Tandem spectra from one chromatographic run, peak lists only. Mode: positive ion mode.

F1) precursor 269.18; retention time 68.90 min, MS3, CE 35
{"mz": 150.214, "int": 4448}; {"mz": 212.359, "int": 10000}
{"mz": 213.218, "int": 4834}

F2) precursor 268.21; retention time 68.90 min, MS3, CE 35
{"mz": 212.131, "int": 10000}; {"mz": 252.154, "int": 582}

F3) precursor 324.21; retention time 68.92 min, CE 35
{"mz": 268.246, "int": 10000}

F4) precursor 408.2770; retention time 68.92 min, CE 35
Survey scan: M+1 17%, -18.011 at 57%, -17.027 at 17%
{"mz": 135.119, "int": 1636}; {"mz": 154.885, "int": 621}
{"mz": 236.240, "int": 556}; {"mz": 257.216, "int": 890}
{"mz": 286.967, "int": 1371}; {"mz": 310.188, "int": 1847}
{"mz": 323.195, "int": 1714}; {"mz": 327.204, "int": 2433}
{"mz": 329.330, "int": 1510}; {"mz": 336.170, "int": 1582}
{"mz": 345.341, "int": 1448}; {"mz": 348.385, "int": 2705}
{"mz": 355.067, "int": 3701}; {"mz": 372.376, "int": 1022}
{"mz": 373.337, "int": 2510}; {"mz": 377.366, "int": 957}
{"mz": 390.087, "int": 10000}; {"mz": 390.917, "int": 5420}

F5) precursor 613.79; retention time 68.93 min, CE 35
{"mz": 200.970, "int": 5713}; {"mz": 250.295, "int": 6104}
{"mz": 256.131, "int": 1879}; {"mz": 277.131, "int": 10000}
{"mz": 279.083, "int": 3154}; {"mz": 326.319, "int": 4458}
{"mz": 387.099, "int": 2690}; {"mz": 442.102, "int": 3835}
{"mz": 489.973, "int": 6675}; {"mz": 493.564, "int": 2275}
{"mz": 514.365, "int": 4470}; {"mz": 519.517, "int": 8721}
{"mz": 525.492, "int": 3770}; {"mz": 526.792, "int": 7393}
{"mz": 549.280, "int": 2202}; {"mz": 553.482, "int": 2245}
{"mz": 585.313, "int": 8569}; {"mz": 595.106, "int": 3806}

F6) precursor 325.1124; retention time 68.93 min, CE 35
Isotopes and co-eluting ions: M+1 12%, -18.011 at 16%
{"mz": 164.022, "int": 1227}; {"mz": 165.043, "int": 980}
{"mz": 177.971, "int": 643}; {"mz": 193.995, "int": 2059}
{"mz": 216.820, "int": 795}; {"mz": 229.244, "int": 453}
{"mz": 259.875, "int": 1998}; {"mz": 261.996, "int": 1696}
{"mz": 266.246, "int": 1885}; {"mz": 268.279, "int": 1305}
{"mz": 269.126, "int": 7505}; {"mz": 270.256, "int": 4807}
{"mz": 271.817, "int": 540}; {"mz": 279.812, "int": 1052}
{"mz": 289.941, "int": 10000}; {"mz": 297.812, "int": 388}
{"mz": 308.340, "int": 4114}; {"mz": 309.060, "int": 1263}

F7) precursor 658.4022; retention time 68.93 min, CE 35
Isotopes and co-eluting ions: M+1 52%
{"mz": 311.249, "int": 734}; {"mz": 328.266, "int": 1220}
{"mz": 329.357, "int": 5356}; {"mz": 432.170, "int": 6099}
{"mz": 510.683, "int": 1484}; {"mz": 568.094, "int": 4705}
{"mz": 591.042, "int": 2014}; {"mz": 622.473, "int": 1326}
{"mz": 623.267, "int": 10000}; {"mz": 629.124, "int": 4077}
{"mz": 640.484, "int": 699}; {"mz": 641.243, "int": 1521}

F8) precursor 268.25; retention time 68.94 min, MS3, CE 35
{"mz": 165.970, "int": 449}; {"mz": 212.076, "int": 10000}
{"mz": 252.116, "int": 536}

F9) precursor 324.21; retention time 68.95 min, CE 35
{"mz": 212.135, "int": 377}; {"mz": 268.234, "int": 10000}
{"mz": 306.252, "int": 402}

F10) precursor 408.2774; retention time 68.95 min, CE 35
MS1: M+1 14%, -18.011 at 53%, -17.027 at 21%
{"mz": 183.970, "int": 528}; {"mz": 205.079, "int": 1185}
{"mz": 210.170, "int": 783}; {"mz": 228.994, "int": 4753}
{"mz": 230.927, "int": 1560}; {"mz": 242.011, "int": 479}
{"mz": 318.171, "int": 780}; {"mz": 319.255, "int": 729}
{"mz": 341.341, "int": 4238}; {"mz": 346.383, "int": 2505}
{"mz": 347.797, "int": 1547}; {"mz": 365.391, "int": 1703}
{"mz": 372.234, "int": 955}; {"mz": 373.074, "int": 4961}
{"mz": 380.116, "int": 830}; {"mz": 389.346, "int": 578}
{"mz": 390.356, "int": 10000}; {"mz": 391.096, "int": 4509}

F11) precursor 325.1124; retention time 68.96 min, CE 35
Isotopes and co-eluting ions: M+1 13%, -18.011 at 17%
{"mz": 94.941, "int": 1375}; {"mz": 194.153, "int": 1183}
{"mz": 214.993, "int": 2107}; {"mz": 227.199, "int": 934}
{"mz": 243.970, "int": 1000}; {"mz": 250.986, "int": 1183}
{"mz": 253.872, "int": 2744}; {"mz": 261.301, "int": 1262}
{"mz": 263.269, "int": 1084}; {"mz": 268.210, "int": 1960}
{"mz": 269.121, "int": 10000}; {"mz": 270.212, "int": 3440}
{"mz": 272.057, "int": 4702}; {"mz": 273.203, "int": 2338}
{"mz": 280.298, "int": 883}; {"mz": 289.344, "int": 3794}
{"mz": 290.069, "int": 7485}; {"mz": 294.799, "int": 1047}

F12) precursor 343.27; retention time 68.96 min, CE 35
{"mz": 289.266, "int": 320}; {"mz": 325.293, "int": 10000}
{"mz": 326.119, "int": 388}

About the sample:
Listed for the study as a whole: food metagenome, blank sample
Acquired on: LTQ-FT (Thermo Fisher Scientific)
Sample: food: Honey; organism: food metagenome
Data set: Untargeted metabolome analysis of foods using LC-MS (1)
